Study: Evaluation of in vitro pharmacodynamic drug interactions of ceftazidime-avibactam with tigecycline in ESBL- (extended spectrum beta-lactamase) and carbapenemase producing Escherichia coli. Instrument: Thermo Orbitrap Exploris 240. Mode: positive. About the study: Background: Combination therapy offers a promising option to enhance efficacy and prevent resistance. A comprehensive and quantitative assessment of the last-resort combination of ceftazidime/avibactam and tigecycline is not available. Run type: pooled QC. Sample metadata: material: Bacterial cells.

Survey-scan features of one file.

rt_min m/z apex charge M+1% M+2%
3.56 552.3502 5.2e5 - - -
3.57 245.1282 9.0e5 - - -
3.57 653.4203 8.6e5 - - -
3.57 316.2133 5.4e5 - - -
3.59 302.2073 2.2e6 1 18 -
3.59 557.4015 1.3e6 1 35 -
3.59 121.0646 1.2e6 - - -
3.59 497.2424 1.0e6 - - -
3.59 400.2634 9.2e5 - - -
3.59 229.0974 8.3e5 - - -
3.59 617.4223 7.5e5 - - -
3.59 634.3154 7.1e5 - - -
3.60 578.3547 1.9e6 1 31 -
3.60 482.2969 1.5e6 1 24 -
3.60 570.3026 6.9e5 1 40 -
3.60 598.3234 5.2e5 - - -
3.62 566.3543 3.8e6 1 37 -
3.62 550.3342 3.6e6 1 28 -
3.62 651.4068 2.6e6 1 37 -
3.62 338.2047 2.0e6 1 19 -
3.62 238.1376 1.7e6 - - -
3.62 629.4225 1.3e6 - - -
3.62 229.1485 8.5e5 - - -
3.62 281.0986 7.9e5 - - -
3.62 565.3418 6.7e5 - - -
3.63 532.3700 1.1e6 - - -
3.63 120.0806 8.5e5 - - -
3.63 87.0996 5.8e5 - - -
3.63 138.0912 5.5e5 - - -
3.65 130.0973 4.9e6 - - -
3.65 399.2600 4.2e6 - - -
3.65 247.1437 2.0e6 1 19 -
3.65 354.1788 1.3e6 - - -
3.67 72.0794 3.7e6 - - -
3.67 459.2599 3.1e6 - - -
3.67 564.3385 2.1e6 - - -
3.67 585.4074 1.4e6 1 22 -
3.67 219.1490 1.2e6 - - -
3.67 270.1815 1.1e6 - - -
3.67 358.1736 9.3e5 - - -
3.67 228.4184 7.9e5 - - -
3.68 374.1475 6.3e5 - - -
3.68 235.1266 5.2e5 - - -
3.68 270.2047 5.2e5 - - -
3.70 185.1647 3.7e6 1 15 -
3.70 86.0947 1.0e6 - - -
3.70 562.3804 7.8e5 - - -
3.73 271.1894 3.3e6 1 13 -
3.73 231.2165 1.8e6 - - -
3.73 231.1205 1.6e6 1 17 -
3.73 461.3331 1.1e6 - - -
3.73 556.3334 8.4e5 - - -
3.73 279.1336 7.9e5 - - -
3.74 211.1441 1.5e6 - - -
3.76 461.2425 3.2e6 1 24 -
3.76 112.0868 2.6e6 - - -
3.76 231.2189 2.1e6 - - -
3.76 231.1234 1.8e6 1 16 -
3.76 270.2017 1.5e6 - - -
3.76 236.1159 1.0e6 - - -
3.76 228.4172 9.7e5 - - -
3.76 342.2496 9.4e5 - - -
3.76 522.3371 6.6e5 - - -
3.76 760.4702 6.4e5 - - -
3.76 253.1521 5.8e5 - - -
3.77 270.1998 1.6e6 - - -
3.77 723.3914 1.0e6 - - -
3.79 435.1758 6.1e5 - - -
3.81 231.1820 1.7e6 - - -
3.81 231.2161 1.3e6 - - -
3.81 548.3186 5.2e5 - - -
3.82 200.1280 1.2e6 - - -
3.82 548.3649 9.8e5 - - -
3.82 639.4189 9.0e5 - - -
3.82 241.1545 6.5e5 - - -
3.82 195.1127 5.7e5 - - -
3.84 385.2444 3.6e6 1 17 -
3.84 265.1457 5.9e5 - - -
3.85 493.2288 1.6e6 1 35 -
3.85 271.1764 1.1e6 - - -
3.85 352.1631 5.7e5 - - -
3.87 131.1177 1.6e6 - - -
3.87 259.1287 6.2e5 - - -
3.88 221.0920 4.4e6 1 15 -
3.90 627.4067 1.3e6 1 39 -
3.90 196.0967 6.0e5 - - -
3.90 555.3858 5.3e5 - - -
3.91 639.4050 6.3e5 - - -
3.93 131.1177 2.2e6 - - -
3.93 221.1033 8.1e5 - - -
3.96 166.0861 6.1e6 - - -
3.96 160.1331 3.0e6 - - -
3.96 542.3542 1.8e6 1 35 -
3.96 532.3099 9.3e5 - - -
3.96 779.5122 6.7e5 1 41 -
4.02 120.0806 1.7e6 - - -
4.02 512.3345 7.0e5 - - -
4.02 380.2177 5.4e5 - - -
4.04 426.2021 1.7e6 - - -
4.04 442.2658 1.4e6 1 21 -
4.04 576.3415 1.3e6 - - -
4.04 348.1950 1.3e6 1 21 -
4.04 213.1234 1.0e6 - - -
4.04 548.2839 8.6e5 1 29 -
4.04 454.2656 6.4e5 1 47 -
4.08 738.4749 2.9e6 1 40 -
4.08 120.0807 2.0e6 - - -
4.08 335.1711 5.9e5 - - -
4.08 132.0654 5.3e5 - - -
4.10 511.3317 3.2e6 - - -
4.10 327.2104 3.1e6 - - -
4.10 130.0497 7.7e5 - - -
4.10 431.2289 6.0e5 - - -
4.11 265.1452 5.4e5 - - -
4.13 355.1498 2.0e6 1 21 -
4.14 127.1228 5.5e5 - - -
4.16 339.1660 3.2e6 1 18 -
4.17 392.1927 7.0e5 - - -
4.19 751.5063 1.1e6 - - -
4.19 86.0949 8.3e5 - - -
4.19 412.2108 6.9e5 - - -
4.19 596.3277 6.6e5 - - -
4.20 583.2966 1.2e6 1 32 -
4.20 229.1235 8.5e5 - - -
4.22 74.0711 2.2e6 - - -
4.24 229.1423 3.4e6 - - -
4.24 264.1457 3.2e6 - - -
4.24 183.1490 2.0e6 - - -
4.24 229.1683 1.6e6 - - -
4.24 656.3644 1.1e6 - - -
4.24 229.1315 9.7e5 - - -
4.24 554.3541 8.5e5 - - -
4.24 311.1598 8.2e5 - - -
4.25 635.4117 3.6e6 1 43 -
4.25 229.1272 6.9e5 - - -
4.25 531.3575 6.2e5 - - -
4.27 467.2970 9.0e5 - - -
4.28 74.0711 5.6e6 - - -
4.28 395.2368 4.0e6 1 13 -
4.28 583.3916 1.1e6 1 44 -
4.28 267.1103 5.7e5 - - -
4.30 587.3869 1.3e6 - - -
4.30 416.2152 1.2e6 - - -
4.30 432.1890 9.4e5 - - -
4.31 578.3211 9.4e5 1 35 -
4.31 543.3603 7.0e5 - - -
4.31 611.3745 6.3e5 1 52 -
4.33 539.3181 5.9e6 1 33 -
4.33 457.3017 3.7e6 - - -
4.33 229.1059 3.5e6 1 12 -
4.33 229.1661 2.7e6 - - -
4.33 251.1365 2.0e6 - - -
4.33 229.1374 1.9e6 - - -
4.33 562.3261 1.0e6 - - -
4.33 132.0984 8.7e5 - - -
4.33 669.3956 7.9e5 - - -
4.34 229.1280 6.5e5 - - -
4.34 558.3123 6.3e5 - - -
4.34 725.4428 5.8e5 - - -
4.36 607.3804 1.1e6 1 51 -
4.36 229.2467 8.9e5 - - -
4.36 552.2786 8.2e5 - - -
4.36 743.4725 7.9e5 - - -
4.36 229.1863 5.8e5 - - -
4.37 530.3542 1.8e6 - - -
4.37 229.1737 1.6e6 - - -
4.37 229.1339 1.2e6 - - -
4.37 536.3047 7.6e5 - - -
4.41 229.1083 2.4e6 - - -
4.41 214.1185 1.3e6 - - -
4.41 334.1793 1.2e6 - - -
4.41 181.0970 1.0e6 - - -
4.41 346.2333 8.9e5 - - -
4.41 562.3818 5.9e5 - - -
4.42 742.4696 1.9e6 - - -
4.42 458.3051 9.8e5 - - -
4.42 620.3642 8.3e5 - - -
4.44 417.2163 1.6e6 1 28 -
4.44 212.0740 1.5e6 - - -
4.44 755.5012 1.2e6 1 51 -
4.44 701.4431 8.1e5 - - -
4.44 226.1631 5.5e5 - - -
4.44 229.1786 5.2e5 - - -
4.45 698.4437 2.2e6 1 47 -
4.45 508.2525 5.9e5 - - -
4.45 492.2786 5.7e5 - - -
4.47 229.1639 6.2e6 - - -
4.47 229.1683 1.7e6 - - -
4.47 72.0806 1.3e6 - - -
4.47 474.3000 1.0e6 - - -
4.47 633.3964 6.4e5 - - -
4.48 225.1598 3.6e6 - - -
4.48 711.4752 1.7e6 1 35 -
4.48 559.3807 1.2e6 - - -
4.48 685.4096 6.1e5 - - -
4.48 355.2028 5.6e5 - - -
4.48 591.3528 5.6e5 - - -
4.50 201.1233 4.1e6 1 10 -
4.50 243.1831 1.4e6 1 21 -
4.50 358.2082 1.3e6 - - -
4.51 173.1283 3.6e6 1 8 -
4.51 663.4277 2.0e6 - - -
4.51 158.0963 1.8e6 - - -
4.53 214.0862 1.7e6 1 19 -
4.53 297.1264 6.6e5 - - -
4.54 172.1062 2.2e6 - - -
4.54 392.2177 2.2e6 - - -
4.54 221.0919 1.3e6 - - -
4.56 423.2599 2.5e6 1 27 -
4.56 302.2071 1.6e6 - - -
4.56 136.0750 8.6e5 - - -
4.56 547.3525 7.1e5 - - -
4.56 433.2440 7.0e5 1 40 -
4.56 664.4308 6.4e5 - - -
4.59 473.2964 2.8e6 - - -
4.59 626.3749 2.4e6 1 47 -
4.59 295.1758 2.3e6 - - -
4.59 287.1711 1.5e6 - - -
4.59 243.1336 7.9e5 - - -
4.59 393.2212 5.9e5 - - -
4.59 334.2233 5.7e5 - - -
4.59 233.1493 5.2e5 - - -
4.61 299.1597 1.5e6 - - -
4.61 561.2908 7.6e5 - - -
4.61 295.1528 6.9e5 - - -
4.61 130.0973 6.7e5 - - -
4.62 264.1350 2.1e6 - - -
4.62 589.3223 1.4e6 1 36 -
4.62 72.0806 1.2e6 - - -
4.62 666.3334 7.0e5 1 45 -
4.64 229.1485 2.8e6 - - -
4.64 546.3491 2.2e6 - - -
4.64 564.3383 1.3e6 - - -
4.64 612.3595 5.4e5 - - -
4.65 311.1022 4.7e6 1 22 -
4.65 523.3119 3.0e6 - - -
4.65 103.0541 1.9e6 - - -
4.65 207.0874 1.2e6 - - -
4.65 136.0756 1.0e6 - - -
4.65 296.1622 8.9e5 - - -
4.67 187.1439 2.9e6 1 12 -
4.67 257.1495 5.3e5 - - -
4.68 557.2962 2.0e6 1 34 -
4.68 166.0802 1.0e6 - - -
4.68 554.3174 6.2e5 - - -
4.70 265.1456 5.3e6 - - -
4.70 166.0812 2.9e6 - - -
4.70 524.3156 1.0e6 - - -
4.70 333.1206 7.1e5 - - -
4.70 317.1467 5.6e5 - - -
4.71 354.1996 2.9e6 - - -
4.71 166.0919 1.6e6 - - -
4.71 595.2754 1.0e6 - - -
4.71 333.1440 9.2e5 - - -
4.71 614.2710 7.6e5 - - -
4.71 586.3071 6.2e5 - - -
4.71 104.0705 5.9e5 - - -
4.71 452.2497 5.7e5 - - -
4.71 443.2496 5.6e5 - - -
4.73 288.1485 2.0e6 - - -
4.73 542.3542 1.4e6 - - -
4.73 166.0576 1.1e6 - - -
4.73 236.0916 9.0e5 - - -
4.75 264.1354 4.6e6 - - -
4.75 263.0797 1.9e6 - - -
4.75 166.0562 1.2e6 - - -
4.75 471.2919 9.3e5 - - -
4.76 103.0541 3.0e6 - - -
4.76 131.0490 2.6e6 1 12 -
4.78 491.2859 5.4e6 1 38 -
4.78 370.1735 4.1e6 1 21 -
4.78 526.2736 2.5e6 - - -
4.78 190.0861 1.5e6 - - -
4.78 600.3228 1.3e6 - - -
4.78 523.2392 1.0e6 - - -
4.78 612.3053 9.5e5 1 41 -
4.78 620.2918 6.4e5 - - -
4.78 513.2681 5.9e5 - - -
4.78 303.0925 5.3e5 - - -
4.79 537.2547 2.7e6 1 34 -
4.79 65.7851 2.1e6 - - -
4.79 228.4164 1.3e6 - - -
4.79 178.0861 1.2e6 - - -
4.79 304.1869 1.1e6 - - -
4.79 65.7845 7.0e5 - - -
4.79 355.2336 6.2e5 - - -
4.81 192.1018 3.6e6 - - -
4.81 314.2071 2.5e6 1 20 -
4.81 126.1008 2.3e6 - - -
4.81 167.0833 2.2e6 - - -
4.81 107.0490 1.0e6 - - -
4.81 72.0806 9.7e5 - - -
4.81 547.2522 7.9e5 - - -
4.81 581.3370 7.4e5 - - -
4.81 468.2811 6.6e5 - - -
4.81 118.0650 5.8e5 - - -
4.82 263.1506 2.9e6 - - -
4.82 576.3384 2.5e6 1 33 -
4.82 268.1328 1.5e6 - - -
4.82 304.1649 1.3e6 - - -
4.82 481.2653 1.2e6 - - -
4.82 245.1282 7.5e5 - - -
4.82 235.1520 5.3e5 - - -
4.84 301.0946 4.1e6 1 19 -
4.84 132.0983 2.6e6 - - -
4.84 263.1987 1.6e6 - - -
4.84 166.1161 1.1e6 - - -
4.84 122.0962 6.7e5 - - -
4.85 285.1206 3.0e6 - - -
4.85 305.1736 2.7e6 - - -
4.85 158.0963 1.2e6 - - -
4.85 228.4175 1.2e6 - - -
4.85 263.1225 1.0e6 - - -
4.85 267.1103 8.1e5 - - -
4.85 588.2897 7.0e5 - - -
4.85 586.2864 5.3e5 - - -
4.87 551.3264 2.0e6 - - -
4.87 580.3334 2.0e6 - - -
4.87 214.0861 1.2e6 - - -
4.87 269.0895 5.8e5 - - -
4.87 622.3433 5.6e5 - - -
4.87 327.1505 5.3e5 - - -
4.89 247.1075 5.3e6 1 14 -
4.89 610.3550 3.3e6 1 31 -
4.89 509.2389 1.5e6 1 28 -
4.89 634.3074 1.0e6 - - -
4.90 516.3387 2.5e6 1 27 -
4.90 408.2126 2.2e6 1 26 -
4.90 489.2553 5.3e5 - - -
4.92 648.3103 8.2e5 - - -
4.92 105.0697 7.9e5 - - -
4.92 352.1629 7.4e5 - - -
4.95 288.1915 4.7e6 - - -
4.95 145.1334 5.4e5 - - -
4.96 257.1739 4.3e6 1 10 -
4.96 373.2555 6.9e5 - - -
4.96 293.1606 6.7e5 - - -
4.98 503.2706 3.0e6 1 31 -
4.98 326.1474 2.4e6 - - -
4.98 134.1083 1.5e6 - - -
4.98 291.1337 1.3e6 - - -
4.98 197.1283 1.3e6 - - -
4.98 310.1734 1.1e6 - - -
4.98 171.1126 1.1e6 - - -
4.98 213.0769 7.7e5 - - -
4.98 388.1300 7.1e5 - - -
4.98 64.0446 6.5e5 - - -
4.98 408.1873 5.4e5 - - -
4.99 132.0812 2.1e6 - - -
4.99 626.3975 1.5e6 1 35 -
4.99 440.2136 8.6e5 - - -
4.99 143.1178 7.0e5 - - -
4.99 132.1420 6.2e5 - - -
4.99 186.1124 5.7e5 - - -
5.01 380.2178 2.8e6 1 24 -
5.01 492.2124 2.1e6 1 25 -
5.01 256.1656 1.0e6 - - -
5.01 289.1950 1.0e6 - - -
5.01 371.2651 7.8e5 - - -
5.02 132.0983 6.0e6 1 7 -
5.02 132.1223 2.3e6 - - -
5.02 336.1916 2.3e6 1 22 -
5.02 92.1101 2.2e6 - - -
5.02 409.1844 2.1e6 1 17 -
5.02 334.1758 2.0e6 1 25 -
5.02 598.3225 1.8e6 - - -
5.02 72.0807 1.2e6 - - -
5.02 564.3387 1.0e6 - - -
5.02 642.3486 8.2e5 - - -
5.02 563.3548 7.4e5 - - -
5.02 63.5406 7.0e5 - - -
5.02 367.1051 6.9e5 - - -
5.02 515.3545 6.3e5 - - -
5.04 234.1487 3.6e6 - - -
5.04 591.2807 1.6e6 1 27 -
5.04 599.3755 1.2e6 1 31 -
5.04 74.0599 1.0e6 - - -
5.04 87.0933 9.9e5 - - -
5.04 393.2107 9.9e5 - - -
5.04 321.1555 8.5e5 - - -
5.04 557.2961 8.1e5 - - -
5.04 374.1475 7.3e5 - - -
5.04 447.2025 5.9e5 - - -
5.04 358.1736 5.6e5 - - -
5.05 633.3597 3.0e6 1 33 10
5.05 132.0802 2.0e6 - - -
5.05 86.0981 1.7e6 - - -
5.05 725.3388 1.1e6 - - -
5.05 160.1080 9.5e5 - - -
5.05 132.0921 8.0e5 - - -
5.05 86.1069 7.7e5 - - -
5.07 200.1644 3.5e6 1 14 -
5.07 195.1127 2.4e6 - - -
5.07 624.3820 2.2e6 1 29 -
5.07 158.1174 2.1e6 - - -
5.09 254.1696 2.4e6 - - -
5.09 69.0698 8.0e5 - - -
5.09 331.1557 7.2e5 - - -
5.09 673.3907 5.3e5 - - -
5.10 255.1583 5.1e6 1 7 -
